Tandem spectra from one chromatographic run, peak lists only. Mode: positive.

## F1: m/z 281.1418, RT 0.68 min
279.156 6
263.137 5
223.090 5
205.079 3
177.091 5
165.054 5
155.091 4
149.089 4
137.077 8
136.075 100
135.075 4
132.079 4
123.078 24
120.078 5
119.085 4
119.047 22
116.068 13
109.098 7
107.083 9
95.084 4
91.052 23
70.067 6

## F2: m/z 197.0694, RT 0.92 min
182.042 6
168.975 5
153.099 6
140.044 100
139.073 5
136.045 6
125.058 5
125.002 8
123.080 10
119.085 5
112.050 6
106.991 7
84.078 6

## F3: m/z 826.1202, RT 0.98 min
644.007 2
624.027 3
623.029 16
622.030 100
209.078 4
205.095 16
189.072 4
188.070 32
159.092 2
146.058 3

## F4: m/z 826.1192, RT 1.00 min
644.009 4
624.043 2
623.035 13
622.029 100
455.982 2
209.078 4
206.100 4
205.095 10
189.073 5
188.069 31

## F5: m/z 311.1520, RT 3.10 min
309.167 21
309.130 34
293.146 23
253.142 22
251.085 26
237.104 25
211.105 82
203.106 18
193.096 100
191.060 16
181.086 21
175.083 21
170.106 21
157.015 35
153.093 19
151.073 23
146.027 17
139.075 19
137.135 18
135.115 19
123.077 23
116.071 23
112.037 30
111.056 16
97.064 16

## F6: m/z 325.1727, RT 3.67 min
323.144 4
222.111 2
182.080 11
165.072 6
164.069 100
136.074 38
126.089 3
124.073 6
123.080 2

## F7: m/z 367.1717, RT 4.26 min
367.170 3
365.192 3
323.135 3
321.173 2
321.129 3
293.138 3
223.091 3
217.122 3
209.078 11
205.095 8
189.073 4
188.070 100
183.064 4
181.077 3
179.066 3
177.122 3
170.059 4
165.053 2
163.072 3
159.091 34
155.081 2
146.058 35
144.078 5
142.064 3
139.008 3
137.095 2
137.057 3
135.078 2
132.081 8
130.066 8
123.080 7
123.042 38
118.065 3
105.067 2
97.068 2
68.041 5

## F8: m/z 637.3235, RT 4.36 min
637.323 42
634.840 4
634.344 7
633.841 9
512.242 14
470.260 9
469.257 16
346.170 4
345.175 19
344.172 100
343.164 37
334.075 2
333.062 8
329.156 4
325.162 3
323.144 2
311.079 3
271.141 2

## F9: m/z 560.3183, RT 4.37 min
560.318 100
463.262 12
445.253 10
364.196 15
346.186 48
334.067 7
333.062 25
330.162 10
329.161 68
305.136 9
304.164 18
301.165 12
301.102 7
295.112 7
283.111 16
281.136 10
269.135 8
267.117 16
265.101 10
253.134 7
251.120 14
227.043 7
223.094 8
215.138 7
213.043 8
209.079 18
207.112 51
197.079 13
195.095 9
181.083 14
180.099 10
139.071 8
123.077 7
123.041 11
116.068 14
95.060 7

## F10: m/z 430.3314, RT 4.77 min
430.331 100
428.217 1
412.320 2
369.230 1
274.225 2
273.219 4
255.211 4
255.123 1
244.143 1
215.178 1
195.099 1
189.054 1
187.087 1
181.083 1
180.101 1
163.112 1
162.138 1
161.132 5
159.109 1
158.114 1
156.102 3
147.116 2
147.078 1
140.106 2
139.005 1
138.091 1
137.057 1
133.099 1
129.073 1
128.069 21
126.095 1
123.080 1
123.039 2
110.058 1
100.074 2
82.067 1

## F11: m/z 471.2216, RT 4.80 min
347.146 7
346.149 24
345.144 100
339.178 3
327.134 4
311.152 5
309.116 3
285.125 3
283.111 6
281.110 3
271.115 4
269.136 3
267.120 6
265.106 4
237.151 3
237.109 5
225.105 3
223.092 7
209.077 14
207.094 3
197.076 6
193.125 3
193.081 3
191.071 3
183.060 3
181.084 4
180.100 6
179.102 4
179.065 6
177.087 3
169.083 4
139.005 3
126.091 5
123.080 3
123.042 7
97.064 4

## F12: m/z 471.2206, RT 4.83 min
469.192 3
412.218 5
347.160 11
346.148 23
345.144 100
327.128 5
325.164 3
317.150 5
311.145 6
295.155 5
287.136 5
283.117 9
279.117 3
273.124 3
267.119 12
265.134 3
255.116 5
251.093 5
237.108 3
223.093 10
211.090 5
209.076 19
207.063 3
197.080 4
193.084 4
191.065 4
181.085 4
180.102 7
179.065 6
175.027 3
165.051 5
137.056 5
123.079 6
123.042 19
111.077 3
107.086 4

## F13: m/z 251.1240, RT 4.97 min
251.123 4
249.099 3
195.056 3
194.052 7
193.086 4
191.142 3
185.044 3
184.047 5
183.051 13
182.048 100
175.112 4
175.025 2
167.020 8
165.023 15
149.095 3
140.028 3
139.074 3
135.078 2
135.047 5
134.045 57
123.080 12
119.092 3
111.077 3
105.068 3

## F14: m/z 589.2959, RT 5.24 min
589.302 15
587.287 16
558.016 9
467.236 6
466.231 23
465.219 37
464.217 100
463.206 52
462.200 51
419.219 9
405.203 6
404.196 12
390.184 7
360.206 12
344.173 13
343.172 7
329.157 18
325.161 6
299.133 7
297.121 31
295.143 6
283.114 7
267.119 5
255.122 6
251.120 9
237.108 7
211.090 6
209.078 10
197.077 11
181.085 9
180.103 11
179.100 5
139.003 6
137.056 16
123.039 17
113.057 7

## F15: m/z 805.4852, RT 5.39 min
802.434 6
515.309 6
514.311 38
513.306 97
502.312 5
501.306 15
457.248 5
443.233 6
399.198 5
389.226 4
388.223 27
379.294 9
361.285 4
357.153 5
306.189 11
305.185 33
293.186 9
267.121 5
255.119 5
253.103 4
223.092 6
221.128 4
211.093 6
209.127 33
209.079 12
197.075 4
195.100 10
192.102 5
181.103 11
180.100 100
165.137 4
148.113 24
139.075 7
137.058 6
123.077 4
123.040 9

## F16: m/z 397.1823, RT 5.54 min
397.187 64
395.226 37
395.129 38
361.282 42
337.147 38
267.117 83
255.118 42
245.141 31
239.124 33
237.110 81
209.075 86
207.096 97
197.078 32
193.085 100
191.076 34
189.033 31
181.082 68
179.063 54
177.124 38
177.088 36
175.108 38
165.050 48
164.079 33
163.073 49
151.113 39
139.074 61
137.093 41
137.055 52
135.115 42
125.019 47
123.079 45
123.040 77
119.083 41
107.084 45
99.042 54
83.086 32

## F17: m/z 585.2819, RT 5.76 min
583.255 73
558.019 7
341.154 7
339.181 4
339.138 5
323.152 6
313.161 4
299.137 13
298.126 24
297.123 100
285.128 5
283.114 8
281.133 4
279.113 5
271.110 6
267.120 9
255.123 5
253.133 9
251.125 7
237.111 5
235.129 6
223.092 5
211.092 4
209.077 12
197.077 12
195.098 7
193.083 11
180.102 7
179.103 4
179.065 4
153.049 4
139.074 7
137.058 6
123.079 6
123.041 7
111.046 4

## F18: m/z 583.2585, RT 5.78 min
583.256 71
558.021 10
475.994 6
341.158 8
325.161 8
323.146 6
311.147 10
299.138 18
298.125 17
297.124 100
295.153 8
295.118 8
283.111 7
281.135 9
279.116 7
274.269 6
271.108 6
269.132 9
267.116 13
255.117 9
253.136 10
251.125 9
237.108 11
223.090 12
209.079 11
207.096 7
197.077 7
193.085 9
181.080 13
177.088 8
165.089 7
163.071 7
139.073 7
123.042 16
113.058 6
97.063 8

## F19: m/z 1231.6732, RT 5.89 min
1231.671 87
1229.668 8
939.494 3
927.486 2
653.324 2
642.332 3
641.326 19
639.324 3
638.320 2
637.316 13
636.314 40
635.311 100
634.300 6
633.294 12
621.318 6
620.359 2
619.346 9
597.361 3
511.234 14
510.226 49
508.218 2
457.215 5
456.216 15
403.149 2
385.137 2
368.155 3
367.152 7
349.145 6
331.132 4
327.168 2
315.166 3
305.182 8
180.101 7

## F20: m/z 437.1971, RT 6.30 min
437.196 100
435.267 6
435.185 8
375.250 8
279.084 7
267.120 10
237.109 9
233.157 7
209.077 10
193.084 11
191.066 8
187.109 6
181.083 10
179.062 7
177.088 7
175.107 10
175.026 9
163.071 8
161.133 8
157.016 6
153.053 7
151.073 7
149.094 11
148.080 6
139.073 6
139.004 6
137.094 14
137.054 9
133.100 9
123.079 16
123.039 12
121.061 11
109.100 8
101.060 8
97.064 8
85.028 9

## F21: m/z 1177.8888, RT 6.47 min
786.596 7
785.593 14
767.582 2
393.298 2
376.293 5
375.289 17
359.286 4
358.281 26
357.278 100
339.268 6

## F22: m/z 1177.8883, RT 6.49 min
786.597 5
785.592 12
767.587 3
376.292 6
375.288 16
359.285 4
358.283 24
357.278 100
339.268 7

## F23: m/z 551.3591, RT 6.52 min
549.358 4
549.270 3
427.279 3
426.273 8
357.280 3
307.112 4
305.183 8
301.193 5
295.112 6
279.156 3
279.118 5
267.121 4
265.102 3
263.122 4
260.184 5
259.180 13
251.125 5
251.090 3
237.107 6
223.095 4
209.079 4
197.078 5
195.099 4
181.103 10
181.083 4
180.101 100
179.068 3
139.072 3
137.056 5
136.111 35
126.091 3
123.077 4
123.040 11
121.061 3
109.063 4
97.063 5

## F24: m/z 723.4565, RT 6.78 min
723.455 43
721.383 3
721.334 3
705.451 3
419.194 4
403.198 4
401.208 3
350.178 19
349.175 100
345.148 4
341.157 3
329.147 3
323.146 6
304.168 5
303.170 28
295.154 3
255.117 6
251.124 4
251.089 3
237.108 7
223.094 3
209.078 8
207.118 7
206.117 58
197.077 5
195.098 5
193.085 3
181.083 6
179.105 3
171.100 3
157.101 3
137.055 8
123.079 4
123.040 11
113.059 3
97.064 4

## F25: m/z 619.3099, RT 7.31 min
619.310 23
559.016 2
558.017 35
541.010 10
540.006 100
520.001 2
494.004 2
478.986 4
477.988 36
475.994 23
457.982 7
455.987 21
415.973 14
413.976 13
395.966 3
393.970 23
391.977 2
373.964 4
371.968 3
353.953 5
352.945 3
351.959 8
349.961 2
333.949 4
331.953 9
329.956 4
311.945 3
309.950 3
292.921 2
291.937 4
290.927 4
289.943 7
287.945 4
269.937 4
248.979 2
125.990 3

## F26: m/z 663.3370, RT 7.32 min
663.336 100
661.340 1
544.392 2
543.390 3
403.192 2
393.263 1
385.182 2
357.150 2
351.174 1
342.160 2
341.156 3
337.160 2
329.156 4
325.162 2
323.146 3
295.149 2
283.114 2
267.120 2
255.124 4
253.109 1
237.108 1
235.132 2
223.093 1
211.095 2
209.077 5
197.078 4
193.080 2
183.063 2
181.049 2
139.075 1
137.054 3
125.058 2
123.078 2
123.039 2
99.043 2
97.065 2

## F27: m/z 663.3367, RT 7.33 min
663.336 100
543.389 5
387.190 2
367.171 2
351.175 2
349.193 2
345.152 2
341.157 2
329.156 4
313.161 2
309.164 2
295.152 2
293.135 2
271.117 3
265.108 2
255.117 3
253.104 2
251.121 2
235.128 2
223.092 3
211.094 3
209.077 4
197.077 5
195.097 2
193.082 2
181.083 3
179.105 2
177.086 2
151.073 2
139.073 2
137.057 5
123.078 3
123.041 5
121.098 2
99.044 2
97.063 2

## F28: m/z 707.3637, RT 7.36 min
707.361 100
705.372 3
587.409 2
403.201 2
399.200 2
383.206 2
351.178 2
335.147 2
329.157 5
323.141 2
313.165 2
309.133 2
279.121 2
271.110 2
269.135 2
267.121 2
255.117 2
251.122 2
237.110 2
211.091 2
209.079 3
197.077 5
195.099 2
193.082 3
183.086 2
181.082 3
177.087 2
163.071 2
137.056 4
133.086 2
123.079 4
123.039 5
121.061 2
101.059 2
97.064 2
89.057 2

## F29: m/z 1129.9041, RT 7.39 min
361.301 3
360.298 27
359.294 100
342.287 4
341.284 14
323.273 5
263.200 2
249.184 2
245.226 2
223.169 2
209.153 2
195.137 3
177.163 3
169.121 2
163.147 3
149.131 3

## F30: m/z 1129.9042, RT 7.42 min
361.301 3
360.297 26
359.294 100
342.287 4
341.284 15
323.272 5
263.200 3
249.183 3
245.226 3
223.168 2
209.153 3
195.137 3
177.163 2
169.121 3
163.147 2
149.131 3

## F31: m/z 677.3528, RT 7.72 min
677.352 100
675.435 2
675.366 3
415.192 3
403.194 4
387.199 3
385.180 2
367.176 3
357.149 5
345.154 4
341.152 4
329.156 6
323.146 2
311.142 2
283.116 4
279.158 2
271.119 3
267.120 4
255.119 6
253.104 3
237.110 4
223.090 3
211.093 5
209.078 6
197.077 3
195.099 6
183.060 4
181.083 5
139.075 2
139.004 2
137.054 2
133.084 3
123.079 3
123.041 7
115.076 2
97.064 5

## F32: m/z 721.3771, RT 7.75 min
721.378 100
601.434 2
459.220 2
415.193 4
403.188 3
397.188 3
385.185 4
369.158 3
367.172 3
355.177 3
341.153 3
339.142 4
329.158 7
325.161 4
311.143 3
293.175 2
271.113 2
267.120 3
255.117 6
237.111 5
211.092 5
209.077 4
197.077 7
195.098 2
181.084 6
181.048 3
165.091 2
165.049 3
159.114 3
151.073 3
139.072 2
137.057 5
133.084 3
123.079 4
123.041 8
111.043 4

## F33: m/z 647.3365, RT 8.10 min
647.341 100
645.430 7
645.387 6
645.348 4
403.190 5
385.188 7
345.149 5
343.172 6
341.152 10
330.162 5
329.156 16
325.162 4
313.161 5
311.151 5
295.149 6
279.120 4
271.115 7
267.117 4
255.120 16
253.138 4
249.109 5
225.072 4
209.076 10
197.077 18
195.095 7
191.063 5
183.063 5
181.083 12
179.103 6
177.089 5
137.055 13
127.076 4
123.078 7
123.040 16
113.059 5
101.058 7

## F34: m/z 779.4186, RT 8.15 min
779.421 100
777.501 3
441.206 2
419.190 3
417.210 2
403.195 6
401.175 3
387.195 3
385.187 3
341.157 4
283.117 5
271.116 3
265.102 3
255.119 4
253.106 4
239.127 3
237.112 3
235.130 3
223.091 4
209.080 8
207.098 4
197.077 6
195.098 3
193.084 4
181.082 5
179.103 5
179.066 4
165.087 2
153.056 3
137.056 8
123.079 7
123.041 6
121.099 3
109.061 3
99.043 3
97.062 3

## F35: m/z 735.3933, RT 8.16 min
735.395 100
733.407 3
431.312 4
427.229 4
413.180 4
403.196 9
399.202 6
397.179 4
387.199 11
367.171 4
365.156 4
349.171 4
341.155 8
329.155 5
313.161 4
309.164 4
283.112 4
279.120 4
277.140 4
255.122 9
253.140 5
235.130 5
223.094 5
211.093 4
209.076 11
207.098 4
197.077 8
183.062 4
181.083 12
177.090 5
139.072 5
137.056 9
123.079 8
123.039 8
121.102 6
113.059 5

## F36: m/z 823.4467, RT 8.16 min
823.447 100
821.432 5
461.234 5
459.218 4
443.226 6
437.216 4
403.192 6
399.192 4
387.196 4
385.179 5
357.152 5
345.151 3
329.158 4
319.217 3
311.146 4
297.135 3
293.135 3
283.112 5
267.120 6
255.119 9
253.140 4
253.102 7
251.126 6
239.124 5
237.110 5
221.115 4
209.076 9
197.079 13
193.081 3
181.083 8
179.102 5
179.065 4
139.077 3
137.057 6
123.080 12
123.039 12

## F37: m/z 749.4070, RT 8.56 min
749.410 100
747.412 4
443.218 3
417.212 3
415.191 5
403.193 3
387.197 5
381.190 3
369.193 5
351.216 3
341.156 3
335.182 3
329.153 7
313.162 3
311.146 4
295.153 3
293.133 3
281.132 3
255.118 8
253.139 3
237.107 8
211.094 4
209.078 9
197.079 6
195.098 4
193.082 5
183.060 5
181.084 6
179.068 3
151.074 3
137.095 3
137.057 6
123.079 6
123.040 8
113.058 3
99.044 3

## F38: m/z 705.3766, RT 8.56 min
705.383 100
703.467 6
703.351 6
443.225 6
403.320 6
403.192 11
399.196 7
397.183 6
387.199 10
385.182 6
381.191 5
355.175 6
351.174 5
345.151 7
341.158 10
329.157 12
323.150 5
313.164 6
313.129 5
309.136 6
255.119 12
253.138 5
239.123 6
237.108 5
211.093 7
209.078 8
197.079 9
195.099 11
183.062 8
181.082 6
177.088 6
163.071 6
137.058 10
123.041 10
113.058 10
111.078 5

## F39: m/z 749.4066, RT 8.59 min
749.409 100
461.232 5
443.217 5
443.194 5
415.193 9
403.193 11
401.175 6
399.201 6
387.200 6
385.183 7
367.173 7
341.155 5
329.159 9
313.160 7
311.147 7
295.153 5
283.118 9
269.134 6
255.118 18
253.139 8
237.111 7
223.091 6
209.077 9
197.076 8
195.097 7
183.061 7
181.083 12
179.101 5
179.067 6
169.086 6
165.051 6
157.083 8
137.057 14
123.079 6
123.041 12
115.075 5

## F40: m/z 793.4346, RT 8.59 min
793.435 100
791.385 6
477.236 6
473.234 6
461.232 8
459.216 8
443.222 6
431.189 6
415.188 8
409.217 5
403.193 6
399.193 6
397.185 6
387.198 7
385.183 5
351.179 5
345.154 7
329.156 5
325.163 5
267.118 5
255.119 8
251.125 5
237.105 5
223.093 7
209.076 6
197.076 14
195.100 10
193.083 8
181.082 12
179.102 5
139.075 7
137.055 11
123.079 8
123.040 15
113.058 5
97.064 6

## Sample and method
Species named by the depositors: Homo sapiens
MS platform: maXis
Method: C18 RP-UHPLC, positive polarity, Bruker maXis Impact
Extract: ethanol
Project: CIAO C18-LC-MS/MS Positive Polarity
